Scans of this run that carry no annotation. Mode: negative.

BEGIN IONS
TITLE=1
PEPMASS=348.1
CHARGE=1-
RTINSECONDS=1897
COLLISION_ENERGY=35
207.0 962
208.1 39
278.8 62
290.9 368
304.1 999
305.1 69
END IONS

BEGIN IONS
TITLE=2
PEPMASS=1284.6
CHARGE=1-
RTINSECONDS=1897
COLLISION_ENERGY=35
1238.2 999
END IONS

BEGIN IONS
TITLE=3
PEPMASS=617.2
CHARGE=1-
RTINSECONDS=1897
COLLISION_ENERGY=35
547.9 38
569.8 109
571.1 999
572.0 58
END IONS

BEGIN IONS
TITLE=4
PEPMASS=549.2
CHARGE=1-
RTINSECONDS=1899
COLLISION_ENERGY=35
387.1 999
388.1 177
END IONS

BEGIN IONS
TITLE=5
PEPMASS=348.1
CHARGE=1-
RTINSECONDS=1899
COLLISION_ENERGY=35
207.0 970
208.1 43
278.9 65
291.0 411
304.1 999
305.1 66
END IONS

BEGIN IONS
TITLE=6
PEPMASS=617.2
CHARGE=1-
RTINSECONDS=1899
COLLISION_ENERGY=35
569.6 93
571.1 999
572.8 34
END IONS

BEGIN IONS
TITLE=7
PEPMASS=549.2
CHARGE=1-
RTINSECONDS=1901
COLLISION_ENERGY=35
387.1 999
388.2 182
END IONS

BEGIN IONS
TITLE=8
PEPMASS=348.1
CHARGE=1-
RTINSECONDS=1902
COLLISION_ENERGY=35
207.0 988
208.1 33
278.8 70
281.0 34
290.9 384
304.0 999
305.0 74
END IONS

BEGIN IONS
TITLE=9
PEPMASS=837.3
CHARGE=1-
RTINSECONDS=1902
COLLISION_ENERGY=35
599.3 73
643.1 97
657.1 44
675.1 999
676.2 277
805.2 114
806.2 38
END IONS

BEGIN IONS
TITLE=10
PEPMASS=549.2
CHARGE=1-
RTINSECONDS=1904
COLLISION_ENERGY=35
387.1 999
388.2 174
END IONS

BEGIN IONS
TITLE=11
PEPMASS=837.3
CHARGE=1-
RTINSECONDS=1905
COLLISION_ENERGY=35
599.3 58
643.1 84
657.1 44
675.1 999
676.2 284
805.2 90
806.1 44
END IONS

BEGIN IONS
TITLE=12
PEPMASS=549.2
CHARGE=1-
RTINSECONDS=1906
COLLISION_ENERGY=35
387.1 999
388.2 192
END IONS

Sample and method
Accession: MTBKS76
